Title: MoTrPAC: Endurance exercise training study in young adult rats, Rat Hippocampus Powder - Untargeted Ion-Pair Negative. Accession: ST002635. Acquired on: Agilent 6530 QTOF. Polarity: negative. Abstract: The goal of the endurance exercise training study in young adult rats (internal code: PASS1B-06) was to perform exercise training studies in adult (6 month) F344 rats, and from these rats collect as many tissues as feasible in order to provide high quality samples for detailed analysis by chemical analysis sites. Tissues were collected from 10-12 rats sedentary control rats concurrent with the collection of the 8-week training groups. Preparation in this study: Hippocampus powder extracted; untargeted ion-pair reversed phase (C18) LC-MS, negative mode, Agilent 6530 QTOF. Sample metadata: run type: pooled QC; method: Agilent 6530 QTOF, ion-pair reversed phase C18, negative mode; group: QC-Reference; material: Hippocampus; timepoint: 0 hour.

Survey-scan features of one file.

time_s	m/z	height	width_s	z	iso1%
394	516.958	1.6e3	18	-	-
395	299.006	1.3e3	16	-	-
395	522.961	1.0e3	7	-	-
396	1037.933	2.5e3	27	-	-
396	587.003	2.3e3	8	-	-
396	473.084	1.3e3	7	-	-
397	146.984	2.8e3	8	-	-
397	94.926	2.5e3	10	-	-
397	307.066	1.2e3	6	-	-
397	982.013	1.2e3	38	-	-
398	525.080	3.2e3	10	-	-
398	261.041	2.5e3	5	-	-
398	505.141	2.2e3	6	-	-
398	205.077	2.0e3	7	-	-
398	511.157	2.0e3	6	-	-
398	567.068	1.9e3	10	-	-
398	543.049	1.8e3	8	-	-
398	285.086	1.8e3	9	-	-
398	527.075	1.6e3	6	-	-
398	607.077	1.6e3	9	-	-
398	531.093	1.6e3	8	-	-
398	491.112	1.5e3	8	-	-
398	669.163	1.4e3	4	-	-
398	589.138	1.4e3	6	-	-
398	117.929	1.2e3	21	-	-
398	545.037	1.2e3	7	-	-
398	485.019	1.1e3	9	-	-
398	611.143	1.1e3	41	-	-
398	367.089	1.0e3	8	-	-
398	661.014	9.3e2	13	-	-
398	503.022	9.2e2	6	-	-
399	361.072	3.1e3	8	-	-
399	587.142	2.1e3	7	-	-
399	627.046	1.7e3	8	-	-
399	625.044	1.5e3	8	-	-
399	485.063	1.4e3	9	-	-
399	363.066	1.4e3	9	-	-
399	600.953	1.3e3	9	-	-
399	171.027	1.3e3	6	-	-
399	649.074	1.2e3	8	-	-
399	622.983	1.1e3	8	-	-
399	601.009	1.0e3	11	-	-
399	301.052	9.6e2	4	-	-
399	409.166	9.2e2	6	-	-
399	601.064	8.8e2	8	-	-
400	263.038	1.7e3	5	-	-
400	469.028	1.7e3	14	-	-
400	340.995	1.3e3	19	-	-
400	669.011	1.1e3	15	-	-
400	383.052	9.4e2	10	-	-
400	576.986	8.7e2	7	-	-
401	463.014	2.7e3	16	-	-
401	449.091	2.5e3	9	-	-
401	381.010	2.0e3	19	-	-
401	587.011	1.8e3	6	-	-
401	440.967	1.3e3	10	-	-
401	569.105	1.2e3	7	-	-
401	1038.931	1.1e3	53	-	-
401	176.988	1.0e3	7	-	-
401	643.058	9.9e2	10	-	-
401	329.112	9.9e2	6	-	-
401	539.013	9.7e2	6	-	-
401	725.042	8.3e2	9	-	-
402	522.969	1.9e3	8	-	-
402	520.993	1.4e3	11	-	-
402	374.993	1.3e3	13	-	-
402	416.980	1.3e3	16	-	-
402	628.988	1.2e3	12	-	-
402	451.034	9.5e2	10	-	-
403	346.297	1.7e3	47	-	-
403	398.981	1.5e3	16	-	-
403	350.978	1.5e3	8	-	-
403	484.973	1.4e3	7	-	-
403	99.926	1.4e3	46	-	-
403	524.979	1.1e3	19	-	-
403	656.965	8.9e2	6	-	-
404	556.972	2.0e3	16	-	-
404	498.984	2.0e3	18	-	-
404	438.996	1.6e3	6	-	-
404	580.985	1.6e3	15	-	-
404	596.985	1.6e3	4	-	-
404	511.013	1.3e3	5	-	-
404	356.993	8.8e2	6	-	-
405	483.018	1.9e3	22	-	-
405	514.980	1.7e3	6	-	-
405	598.963	1.4e3	13	-	-
405	559.012	1.3e3	10	-	-
405	545.016	1.2e3	11	-	-
406	160.999	2.3e3	7	-	-
406	171.007	2.2e3	7	-	-
406	521.031	2.1e3	5	-	-
406	395.003	1.6e3	11	-	-
406	477.008	1.3e3	9	-	-
406	347.008	1.2e3	10	-	-
406	365.003	1.1e3	5	-	-
406	376.975	1.1e3	8	-	-
406	472.062	8.8e2	6	-	-
407	439.029	3.0e3	6	-	-
407	385.023	2.0e3	15	-	-
407	297.036	1.9e3	4	-	-
407	429.044	1.5e3	8	-	-
407	442.977	1.5e3	23	-	-
407	379.043	1.4e3	15	-	-
407	531.124	1.1e3	4	-	-
407	609.048	1.1e3	6	-	-
407	497.030	8.8e2	8	-	-
408	345.011	3.2e3	7	-	-
408	549.095	2.4e3	6	-	-
408	417.053	2.4e3	6	-	-
408	427.013	2.4e3	8	-	-
408	533.067	2.3e3	6	-	-
408	457.004	2.3e3	6	-	-
408	593.053	2.2e3	9	-	-
408	434.349	2.0e3	6	-	-
408	539.086	1.9e3	5	-	-
408	411.019	1.9e3	7	-	-
408	637.075	1.9e3	7	-	-
408	311.072	1.8e3	7	-	-
408	552.104	1.7e3	6	-	-
408	503.011	1.7e3	8	-	-
408	529.001	1.5e3	7	-	-
408	613.035	1.5e3	6	-	-
408	569.008	1.4e3	7	-	-
408	591.017	1.2e3	10	-	-
408	585.010	1.2e3	7	-	-
408	575.026	1.2e3	5	-	-
408	366.993	1.1e3	9	-	-
408	717.047	1.1e3	10	-	-
408	368.987	1.0e3	6	-	-
408	419.015	1.0e3	8	-	-
408	679.072	1.0e3	4	-	-
408	300.984	1.0e3	19	-	-
408	420.998	9.7e2	8	-	-
408	478.985	8.4e2	5	-	-
409	367.055	3.4e3	4	-	-
409	471.041	3.3e3	8	-	-
409	517.075	3.2e3	7	-	-
409	745.141	3.0e3	5	-	-
409	701.115	2.8e3	4	-	-
409	555.073	2.7e3	6	-	-
409	727.170	2.6e3	4	-	-
409	185.043	2.6e3	11	-	-
409	641.094	2.5e3	6	-	-
409	413.058	2.2e3	5	-	-
409	549.025	2.2e3	20	-	-
409	1024.042	2.2e3	6	-	-
409	431.051	2.1e3	11	-	-
409	369.050	2.1e3	6	-	-
409	473.068	2.0e3	10	-	-
409	473.036	1.9e3	7	-	-
409	451.054	1.9e3	4	-	-
409	681.104	1.9e3	7	-	-
409	597.068	1.9e3	7	-	-
409	725.130	1.8e3	6	-	-
409	747.139	1.7e3	4	-	-
409	719.111	1.7e3	7	-	-
409	631.057	1.5e3	9	-	-
409	371.009	1.5e3	5	-	-
409	767.122	1.5e3	4	-	-
409	491.029	1.5e3	7	-	-
409	516.068	1.4e3	5	-	-
409	487.011	1.4e3	6	-	-
409	461.096	1.4e3	5	-	-
409	261.029	1.4e3	9	-	-
409	769.148	1.2e3	5	-	-
409	537.046	1.2e3	7	-	-
409	409.041	1.1e3	4	-	-
409	489.002	1.0e3	6	-	-
409	467.110	1.0e3	4	-	-
409	653.070	9.3e2	5	-	-
409	320.966	9.2e2	5	-	-
409	453.064	9.1e2	5	-	-
409	570.999	9.1e2	8	-	-
409	588.997	9.0e2	11	-	-
409	845.141	8.6e2	5	-	-
410	639.117	3.1e3	6	-	-
410	426.078	2.9e3	10	-	-
410	519.105	2.6e3	7	-	-
410	343.032	2.3e3	11	-	-
410	677.126	2.1e3	5	1	34
410	407.036	2.0e3	4	-	-
410	657.071	1.9e3	4	-	-
410	188.018	1.5e3	8	-	-
410	675.059	1.4e3	5	-	-
410	435.069	1.3e3	6	-	-
410	645.133	1.1e3	5	-	-
410	689.158	1.0e3	4	-	-
411	511.050	3.2e3	6	-	-
411	425.035	2.7e3	13	-	-
411	635.069	2.0e3	7	-	-
411	263.007	1.9e3	7	-	-
411	204.948	1.3e3	4	-	-
411	448.999	1.3e3	11	-	-
411	486.222	1.0e3	11	-	-
411	206.946	9.8e2	6	-	-
411	700.127	8.8e2	4	-	-
411	757.043	8.7e2	6	-	-
412	448.071	3.3e3	6	-	-
412	189.041	2.0e3	7	-	-
412	382.989	1.7e3	14	-	-
412	574.098	1.6e3	6	-	-
412	450.986	1.2e3	7	-	-
412	580.117	1.0e3	4	-	-
412	596.086	8.8e2	6	-	-
413	607.134	3.2e3	6	-	-
413	999.923	2.8e3	7	1	26
413	530.073	2.4e3	6	-	-
413	300.048	2.0e3	10	-	-
413	673.087	1.7e3	6	-	-
413	184.822	1.6e3	3	-	-
413	613.158	1.6e3	6	-	-
413	346.058	1.5e3	5	-	-
413	500.072	1.5e3	7	-	-
413	182.826	1.3e3	6	-	-
413	476.071	1.3e3	7	-	-
413	1002.154	1.2e3	4	-	-
413	478.089	1.0e3	6	-	-
413	218.982	9.6e2	8	-	-
414	486.047	2.6e3	8	-	-
414	467.024	2.5e3	19	-	-
414	657.124	2.4e3	4	-	-
414	163.897	2.1e3	6	-	-
414	629.115	1.8e3	7	-	-
414	980.166	1.1e3	5	-	-
414	382.051	1.0e3	10	-	-
415	404.043	2.5e3	9	-	-
415	410.061	2.4e3	7	-	-
415	426.030	2.0e3	7	-	-
415	431.962	8.7e2	6	-	-
416	508.030	3.1e3	7	-	-
416	166.018	2.6e3	7	-	-
416	165.894	2.1e3	7	-	-
416	115.921	2.0e3	17	-	-
416	432.044	1.8e3	7	-	-
416	350.041	1.7e3	8	-	-
416	117.930	1.3e3	10	-	-
416	640.951	1.2e3	5	-	-
416	539.000	8.9e2	8	-	-
416	427.985	8.4e2	6	-	-
416	476.961	8.4e2	9	-	-
417	548.152	9.0e2	6	-	-
417	568.041	8.3e2	6	-	-
419	546.990	2.4e3	55	-	-
419	368.154	1.1e3	11	-	-
419	532.974	1.0e3	13	-	-
419	624.950	9.6e2	9	-	-
419	706.949	8.5e2	6	-	-
420	540.970	2.2e3	22	-	-
420	482.983	1.9e3	38	-	-
420	600.950	1.4e3	22	-	-
420	474.967	1.3e3	11	-	-
420	534.921	1.1e3	28	-	-
420	558.957	1.1e3	11	-	-
420	716.932	1.0e3	12	-	-
421	600.961	1.1e3	11	-	-
421	624.936	1.1e3	8	-	-
421	658.939	9.6e2	13	-	-
422	518.956	1.2e3	6	-	-
422	593.021	1.2e3	15	-	-
422	500.959	1.1e3	10	-	-
422	305.023	1.1e3	18	-	-
422	804.951	1.1e3	8	-	-
422	535.008	9.8e2	16	-	-
422	636.893	8.8e2	11	-	-
423	340.995	2.3e3	23	-	-
423	141.017	2.0e3	25	-	-
423	722.948	1.8e3	14	-	-
423	700.929	1.2e3	13	-	-
423	434.951	1.1e3	35	-	-
423	682.937	9.8e2	12	-	-
423	490.983	8.8e2	10	-	-
423	216.854	8.4e2	14	-	-
424	598.958	2.6e3	34	1	43
424	416.980	1.6e3	16	-	-
424	524.977	1.3e3	6	-	-
424	578.943	1.2e3	14	-	-
424	538.997	1.2e3	10	-	-
424	606.981	1.1e3	15	-	-
424	456.936	1.1e3	15	-	-
424	682.953	1.1e3	14	-	-
424	551.027	9.8e2	14	-	-
424	620.924	9.5e2	9	-	-
424	650.949	8.6e2	8	-	-
424	544.930	8.3e2	8	-	-
425	498.984	3.0e3	36	1	26
425	522.971	2.8e3	37	-	-
425	398.984	1.4e3	15	-	-
425	592.946	1.1e3	26	-	-
425	572.987	1.1e3	22	-	-
425	528.971	9.1e2	6	-	-
425	818.903	8.7e2	11	-	-
425	490.157	8.6e2	13	-	-
425	481.985	8.4e2	5	-	-
426	622.973	2.3e3	18	1	28
426	704.976	1.4e3	54	-	-
426	740.933	1.2e3	6	-	-
426	728.960	1.1e3	13	-	-
426	576.939	1.1e3	11	-	-
426	620.998	1.0e3	11	-	-
426	132.941	9.0e2	9	-	-
427	234.976	2.4e3	17	-	-
427	516.956	2.4e3	56	-	-
427	680.960	2.3e3	14	-	-
427	662.989	1.7e3	36	-	-
427	440.968	1.6e3	18	-	-
427	518.951	1.3e3	39	-	-
427	582.965	1.3e3	20	1	59
427	618.920	1.2e3	26	-	-
427	442.967	9.8e2	16	-	-
427	626.940	8.7e2	4	-	-
428	580.986	3.4e3	37	1	29
428	217.003	3.4e3	24	-	-
428	1051.947	2.6e3	56	-	-
428	299.006	1.7e3	17	-	-
428	456.996	1.5e3	36	-	-
428	640.944	1.4e3	8	-	-
428	670.978	1.3e3	13	-	-
428	666.960	1.1e3	5	-	-
428	429.014	1.1e3	35	-	-
429	381.009	3.0e3	32	-	-
429	100.934	1.7e3	8	-	-
429	638.973	1.4e3	19	-	-
429	507.977	1.3e3	17	-	-
429	347.011	1.2e3	31	-	-
429	686.965	1.1e3	16	-	-
430	624.945	1.4e3	12	-	-
430	647.013	1.3e3	10	-	-
430	176.987	9.7e2	24	-	-
431	803.022	1.2e3	9	-	-
431	236.972	9.1e2	22	-	-
432	954.615	3.3e3	5	-	-
432	698.078	2.8e3	7	1	35
432	1016.141	2.4e3	5	2	79
432	808.045	2.2e3	7	-	-
432	730.089	1.6e3	6	-	-
432	804.049	1.6e3	9	-	-
432	601.075	1.6e3	5	-	-
432	955.116	1.5e3	5	-	-
432	924.075	1.5e3	5	-	-
432	842.072	1.4e3	7	-	-
432	805.034	1.4e3	8	-	-
432	965.604	1.4e3	4	-	-
432	892.121	1.3e3	6	-	-
432	490.112	1.2e3	8	-	-
432	982.018	1.1e3	11	-	-
432	121.944	1.0e3	12	-	-
432	655.996	1.0e3	10	-	-
432	706.942	9.4e2	16	-	-
432	701.999	9.2e2	4	-	-
433	802.033	3.2e3	9	-	-
433	576.031	3.2e3	7	-	-
433	119.948	2.8e3	9	-	-
433	800.024	2.4e3	6	-	-
433	638.022	2.3e3	6	-	-
433	782.060	2.3e3	9	1	36
433	612.069	2.2e3	5	-	-
433	826.107	2.1e3	6	-	-
433	578.025	1.9e3	5	-	-
433	474.968	1.5e3	11	-	-
433	829.082	1.0e3	8	-	-
433	1006.076	9.7e2	9	-	-
433	606.966	9.4e2	8	-	-
433	283.265	9.4e2	30	-	-
433	724.931	9.3e2	6	-	-
433	1027.130	8.9e2	5	-	-
434	59.015	2.5e3	24	-	-
434	766.087	1.4e3	7	-	-
434	820.090	1.4e3	9	-	-
434	365.135	1.2e3	7	-	-
434	816.032	9.9e2	9	-	-
434	848.092	9.6e2	5	-	-
435	621.000	1.1e3	7	-	-
435	759.978	9.8e2	9	-	-
435	549.022	9.0e2	14	-	-
436	398.981	1.4e3	25	-	-
436	828.960	8.9e2	13	-	-
436	703.002	8.7e2	9	-	-
437	425.970	1.1e3	12	-	-
437	682.946	1.0e3	10	-	-
438	985.146	1.1e3	15	-	-
438	549.962	9.6e2	4	-	-
440	507.975	1.3e3	14	-	-
440	583.963	8.6e2	10	-	-
440	519.932	8.4e2	15	-	-
441	589.978	1.4e3	13	-	-
442	465.986	1.4e3	6	-	-
442	640.953	1.1e3	22	-	-
442	483.963	1.0e3	8	-	-
443	582.957	9.5e2	10	-	-
443	490.998	9.4e2	17	-	-
443	634.883	8.5e2	10	-	-
444	680.962	2.1e3	40	-	-
444	506.003	1.7e3	10	-	-
444	682.957	1.3e3	29	-	-
444	634.926	1.0e3	5	-	-
444	698.948	8.9e2	13	-	-
444	716.928	8.5e2	10	-	-
445	628.992	2.3e3	34	-	-
445	556.970	1.9e3	54	-	-
445	440.969	1.5e3	32	-	-
